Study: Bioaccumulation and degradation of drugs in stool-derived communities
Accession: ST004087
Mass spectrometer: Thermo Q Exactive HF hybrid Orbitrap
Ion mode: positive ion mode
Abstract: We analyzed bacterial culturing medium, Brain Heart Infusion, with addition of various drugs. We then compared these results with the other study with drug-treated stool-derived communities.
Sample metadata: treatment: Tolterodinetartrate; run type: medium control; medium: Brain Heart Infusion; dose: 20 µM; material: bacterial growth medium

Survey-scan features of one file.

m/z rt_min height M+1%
426.1907 1.55 7.5e5 -
154.0500 1.55 4.3e5 -
269.1610 1.56 3.8e5 -
151.1231 1.56 3.3e5 -
191.0486 1.56 2.7e6 7
154.0976 1.56 1.7e6 -
230.0483 1.56 1.3e6 -
332.2004 1.56 9.3e5 17
290.1535 1.56 7.9e5 -
366.1850 1.56 6.2e5 -
558.2927 1.56 4.7e5 -
433.1753 1.56 3.6e5 -
267.1454 1.57 2.9e6 -
247.0914 1.57 1.5e6 13
145.0762 1.57 1.4e6 -
101.1077 1.57 1.3e6 -
130.1228 1.57 8.9e5 -
225.1235 1.57 8.8e5 -
144.1020 1.57 8.4e5 -
134.0966 1.57 5.2e5 -
235.1079 1.57 4.1e5 -
305.1528 1.57 4.0e5 -
71.0861 1.57 3.6e5 -
248.1128 1.58 4.7e5 -
323.1240 1.58 3.7e5 -
121.0763 1.58 1.8e6 -
98.0968 1.58 1.3e6 -
273.1236 1.58 4.9e5 -
319.1185 1.59 3.3e6 12
74.0969 1.59 3.2e6 -
118.0654 1.59 1.9e6 -
116.1436 1.59 1.4e6 -
138.0915 1.59 9.3e5 -
224.9958 1.59 5.5e5 -
265.1176 1.59 5.1e5 -
250.1288 1.59 3.9e5 -
196.0970 1.59 3.2e5 -
199.1442 1.59 3.1e5 -
94.0655 1.60 4.0e6 7
237.1599 1.60 1.4e6 -
380.1501 1.60 1.2e6 19
361.1735 1.60 5.1e5 -
215.9956 1.60 4.8e5 -
350.1693 1.60 3.8e5 -
148.0969 1.60 3.3e6 6
211.1077 1.60 1.7e6 10
195.1493 1.60 1.5e6 16
257.1284 1.60 9.4e5 -
623.3403 1.60 7.5e5 37
259.1442 1.60 7.2e5 -
204.0868 1.60 6.2e5 -
185.0922 1.60 5.1e5 -
195.1229 1.60 4.3e5 -
645.3221 1.60 3.3e5 -
136.0718 1.61 1.1e6 -
136.0532 1.61 1.0e6 -
417.0957 1.61 8.2e5 -
230.1401 1.61 6.2e5 -
316.1498 1.61 5.5e5 -
379.1067 1.61 4.2e5 -
192.1496 1.61 3.8e5 -
449.2760 1.61 3.5e5 -
98.0716 1.61 3.5e5 -
463.2416 1.62 2.2e6 29
81.0175 1.62 2.0e6 -
228.1344 1.62 7.1e5 -
136.5077 1.62 6.5e5 -
135.6181 1.62 5.1e5 -
236.1647 1.62 4.0e5 -
374.2288 1.62 3.6e5 -
141.1023 1.62 3.0e6 10
140.0819 1.62 2.0e6 -
315.1452 1.62 1.3e6 -
570.3139 1.62 1.2e6 27
209.1286 1.62 1.0e6 -
374.1746 1.62 7.7e5 28
539.1802 1.62 7.3e5 -
360.2131 1.62 6.8e5 -
364.2232 1.62 5.7e5 -
345.2133 1.62 4.6e5 -
523.2169 1.62 3.5e5 -
383.1675 1.62 3.5e5 -
423.1323 1.62 3.1e5 -
197.1286 1.63 1.2e6 -
227.1503 1.63 1.2e6 -
277.0133 1.63 1.1e6 -
119.0354 1.63 9.4e5 -
107.0706 1.63 9.1e5 -
284.1607 1.63 9.0e5 -
343.0589 1.63 8.9e5 -
271.1660 1.63 8.4e5 24
235.9867 1.63 8.0e5 -
439.2555 1.63 6.9e5 -
60.7829 1.63 6.0e5 -
384.0855 1.63 5.5e5 -
60.7839 1.63 4.9e5 -
287.0698 1.63 4.4e5 -
117.0661 1.63 4.3e5 -
592.2955 1.63 4.2e5 -
106.0735 1.64 2.6e6 -
195.1130 1.64 2.2e6 -
338.0798 1.64 1.4e6 17
212.1282 1.64 1.3e6 -
507.2432 1.64 1.1e6 23
155.1179 1.64 8.1e5 -
275.1604 1.64 6.2e5 -
116.1072 1.64 5.4e5 -
244.1311 1.64 4.2e5 -
146.0966 1.64 4.1e5 -
302.1712 1.64 3.5e5 -
432.1082 1.64 3.5e5 -
331.2244 1.64 3.4e5 -
376.1868 1.64 6.5e5 -
257.1132 1.64 3.6e5 -
165.1024 1.65 1.3e6 -
538.3239 1.65 4.8e5 -
222.1126 1.66 4.4e6 13
354.1345 1.66 3.1e6 15
118.0653 1.66 2.7e6 -
123.1000 1.66 2.0e6 -
340.1693 1.66 1.1e6 -
232.1446 1.66 9.1e5 -
285.1440 1.66 7.2e5 -
103.0546 1.66 5.9e5 -
158.0926 1.66 5.3e5 -
482.1338 1.66 4.1e5 -
352.1731 1.66 3.6e5 -
202.1439 1.66 3.5e5 -
315.1706 1.66 3.3e5 -
238.1633 1.66 3.1e5 -
111.0556 1.66 3.1e6 -
97.0764 1.66 3.1e6 -
326.2480 1.66 3.0e6 25
136.0922 1.66 1.3e6 -
428.2146 1.66 1.1e6 20
171.1128 1.66 9.8e5 -
227.1391 1.66 8.0e5 -
115.0868 1.66 6.9e5 -
281.0333 1.66 6.7e5 -
541.1230 1.66 6.3e5 21
264.1377 1.66 4.9e5 -
457.2658 1.66 4.9e5 -
328.9156 1.66 4.3e5 -
156.1384 1.66 4.2e5 -
536.3082 1.66 4.0e5 -
168.1021 1.66 3.5e5 -
286.0122 1.66 3.3e5 -
247.0747 1.66 3.1e5 -
125.0711 1.67 4.2e6 -
155.0816 1.67 2.6e6 11
229.1184 1.67 2.4e6 11
379.1726 1.67 2.3e6 -
258.1351 1.67 1.5e6 -
241.0619 1.67 1.3e6 -
217.1184 1.67 1.3e6 -
192.1596 1.67 9.9e5 -
211.1441 1.67 9.4e5 -
113.1076 1.67 9.0e5 -
340.0228 1.67 8.0e5 -
267.1704 1.67 7.8e5 -
154.1058 1.67 6.9e5 -
189.1136 1.67 6.2e5 -
253.1550 1.67 5.6e5 -
415.1979 1.67 5.1e5 -
99.0557 1.67 4.9e5 -
484.0763 1.67 3.6e5 -
207.1128 1.67 3.5e5 -
169.0609 1.68 1.9e6 10
345.0018 1.68 1.4e6 -
171.1492 1.68 8.8e5 -
175.1191 1.68 8.2e5 -
170.0925 1.68 7.0e5 -
147.1129 1.68 3.9e5 -
329.0053 1.68 3.6e5 -
386.0283 1.68 3.5e5 -
119.0163 1.68 3.4e5 -
543.0656 1.68 3.2e5 -
102.1029 1.68 2.6e6 -
120.0558 1.68 2.4e6 8
175.0018 1.68 1.4e6 -
295.0666 1.68 1.4e6 -
128.0820 1.68 1.2e6 -
236.9706 1.68 1.1e6 -
245.0770 1.68 9.3e5 -
179.1180 1.68 8.4e5 -
277.9972 1.68 7.6e5 -
216.1017 1.68 6.0e5 -
355.1185 1.68 5.4e5 -
377.1006 1.68 5.0e5 -
322.1263 1.68 3.9e5 -
96.0448 1.68 3.8e5 -
381.0494 1.68 3.8e5 -
435.0351 1.68 3.2e5 -
211.0901 1.68 3.2e5 -
113.0348 1.69 2.0e6 -
118.1229 1.69 1.5e6 -
213.1235 1.69 1.3e6 -
225.1598 1.69 7.8e5 -
182.1038 1.69 6.4e5 -
188.1646 1.69 4.2e5 -
612.3504 1.69 3.5e5 -
277.1331 1.69 3.0e5 -
146.0714 1.70 2.7e6 -
138.0430 1.70 2.7e6 -
486.1769 1.70 9.9e5 -
136.0594 1.70 9.9e5 -
259.0791 1.70 7.6e5 -
257.1498 1.70 5.9e5 -
185.1285 1.70 5.8e5 -
152.0707 1.70 4.0e5 -
221.1285 1.70 3.9e5 -
260.1858 1.70 3.4e5 -
195.0989 1.70 3.0e5 -
74.0969 1.70 4.4e6 -
278.1137 1.70 2.6e6 17
254.1234 1.70 1.8e6 -
144.0808 1.70 1.6e6 -
302.1138 1.70 9.8e5 -
237.0968 1.70 7.3e5 -
274.2741 1.70 6.7e5 -
297.1456 1.70 6.0e5 -
163.0602 1.70 5.5e5 -
346.1874 1.70 4.9e5 -
210.1351 1.70 4.6e5 -
566.0932 1.70 4.3e5 -
133.0609 1.70 3.6e5 -
284.1395 1.71 1.5e6 -
458.0622 1.71 9.8e5 -
269.3384 1.71 8.1e5 -
266.8783 1.71 7.3e5 -
161.1075 1.71 6.8e5 -
101.0344 1.71 4.0e5 -
87.0921 1.71 3.9e5 -
358.1236 1.71 3.5e5 -
134.0714 1.71 3.4e5 -
67.0264 1.72 3.8e6 -
363.0499 1.72 2.2e6 -
467.2000 1.72 1.1e6 -
67.2761 1.72 5.7e5 -
222.0850 1.72 5.0e5 -
145.0608 1.72 4.4e5 -
230.1289 1.72 3.9e5 -
369.0321 1.72 3.9e5 -
283.2015 1.72 3.9e5 -
350.1558 1.72 1.0e6 -
136.0757 1.72 9.6e5 -
144.1132 1.72 5.6e5 -
163.0867 1.72 5.6e5 -
301.1547 1.72 4.6e5 -
322.0238 1.72 3.4e5 -
589.1200 1.73 1.4e6 -
95.0495 1.73 3.7e5 -
128.1071 1.74 2.9e6 -
160.1081 1.74 2.1e6 -
313.1617 1.74 1.2e6 -
201.0871 1.74 9.5e5 -
130.1592 1.74 5.3e5 -
67.2772 1.74 4.5e5 -
522.1030 1.74 1.9e6 -
213.0870 1.74 1.0e6 -
245.1284 1.74 9.1e5 -
193.0644 1.74 5.9e5 -
213.1346 1.74 5.0e5 -
100.1124 1.75 1.8e6 -
113.7255 1.75 1.4e6 -
229.0973 1.75 1.1e6 -
195.1606 1.75 7.9e5 -
309.2283 1.75 4.2e5 -
178.0728 1.75 3.4e5 -
230.1441 1.76 4.2e6 -
116.1435 1.76 2.5e6 -
255.0173 1.76 1.4e6 -
136.0482 1.76 1.2e6 -
296.0328 1.76 7.4e5 -
186.1237 1.76 6.5e5 -
100.0873 1.76 6.2e5 -
209.1285 1.76 6.1e5 -
233.1284 1.76 5.1e5 -
125.1074 1.76 4.3e5 -
364.0528 1.76 3.6e5 -
91.0546 1.76 3.4e5 -
110.0203 1.76 4.0e6 -
368.0289 1.76 2.7e6 -
435.0824 1.76 2.3e6 -
440.1085 1.76 1.2e6 -
89.5072 1.76 9.1e5 -
635.1615 1.76 7.3e5 -
104.0706 1.77 1.1e6 -
269.1861 1.77 8.0e5 -
213.9911 1.77 7.5e5 -
156.1383 1.77 5.2e5 -
98.5124 1.78 2.8e6 -
327.0498 1.78 9.8e5 -
170.1290 1.78 7.2e5 -
197.1398 1.78 5.1e5 -
89.0424 1.79 4.1e6 -
106.0688 1.79 3.3e6 -
216.0856 1.79 2.1e6 -
292.1291 1.79 1.1e6 -
154.1056 1.79 6.1e5 -
102.0916 1.80 3.4e6 -
103.8082 1.80 9.9e5 -
149.0234 1.80 4.9e5 -
259.0786 1.80 4.6e5 -
104.4055 1.80 3.1e6 -
103.8103 1.80 2.9e6 -
312.1917 1.80 2.1e6 -
164.0567 1.80 6.8e5 -
247.1189 1.80 5.8e5 -
158.0271 1.81 1.5e6 -
181.9883 1.81 8.3e5 -
148.1140 1.81 5.4e5 -
188.1282 1.81 3.8e6 15
207.2068 1.81 3.5e6 -
112.0871 1.81 9.6e5 -
89.5072 1.81 9.5e5 -
81.0339 1.82 3.0e6 -
60.0814 1.82 1.9e6 -
224.0117 1.82 6.6e5 -
327.0081 1.82 5.1e5 -
328.9154 1.83 7.9e5 -
251.1754 1.83 2.2e6 -
147.1128 1.83 7.4e5 -
289.0116 1.83 5.6e5 -
330.0382 1.83 5.0e5 -
72.0813 1.84 4.0e6 -
156.1021 1.84 9.3e5 -
187.0866 1.84 9.0e5 -
89.0601 1.84 6.1e5 -
247.1079 1.84 4.9e5 -
85.0764 1.85 3.5e6 -
214.1186 1.85 2.2e6 -
285.1597 1.85 1.2e6 -
311.1060 1.85 6.3e5 -
158.1540 1.85 4.7e5 -
213.1598 1.85 4.4e5 -
186.0761 1.86 2.6e6 -
747.3714 1.86 2.1e6 50
180.1019 1.86 1.7e6 -
208.1810 1.86 1.2e6 -
270.0949 1.86 6.0e5 -
164.0819 1.86 3.4e5 -
156.0768 1.86 4.2e6 8
141.0006 1.86 8.0e5 -
272.1280 1.86 7.8e5 -
390.1761 1.86 7.1e5 -
170.0924 1.86 6.1e5 -
510.2924 1.86 4.5e5 -
329.0052 1.86 3.9e5 -
217.0643 1.86 3.4e5 -
230.1024 1.87 4.0e6 12
197.1285 1.87 3.0e6 11
158.0925 1.87 1.6e6 -
267.1704 1.87 4.6e5 -
98.0715 1.87 3.1e5 -
280.9954 1.87 3.0e5 -
151.0754 1.88 2.0e6 -
182.0812 1.88 9.7e5 -
487.2763 1.88 5.7e5 -
469.2659 1.88 5.5e5 -
313.2123 1.88 5.3e5 -
218.1540 1.88 3.3e5 -
90.0554 1.88 3.8e6 -
168.1020 1.88 1.7e6 13
231.1339 1.88 1.0e6 -
198.1125 1.88 5.0e5 -
604.2673 1.88 4.5e5 -
244.2021 1.88 3.8e5 -
249.1599 1.88 3.6e5 -
118.1228 1.88 3.4e5 -
86.0968 1.89 2.6e6 -
378.2391 1.89 1.1e6 18
176.0918 1.89 9.9e5 -
264.1133 1.89 9.8e5 -
310.2126 1.89 8.3e5 -
261.1235 1.89 8.1e5 -
126.0551 1.89 7.0e5 -
293.1134 1.89 7.0e5 -
220.1082 1.89 6.3e5 -
219.1129 1.89 6.0e5 -
331.1976 1.89 4.6e5 -
243.1451 1.89 4.6e5 -
354.1660 1.89 4.5e5 -
328.1869 1.89 3.9e5 -
307.1440 1.89 3.6e5 -
377.0432 1.89 3.5e5 -
325.2403 1.89 3.4e5 -
261.0906 1.89 3.2e5 -
489.3076 1.90 7.9e5 26
325.1872 1.90 4.2e5 -
651.3715 1.90 3.6e5 -
92.0373 1.90 3.6e5 -
505.2298 1.90 2.1e6 31
275.1027 1.90 1.2e6 -
155.0815 1.90 1.1e6 -
271.1439 1.90 9.9e5 -
127.0867 1.90 6.9e5 -
590.2840 1.90 5.8e5 -
624.2463 1.90 4.8e5 -
372.2244 1.90 4.7e5 -
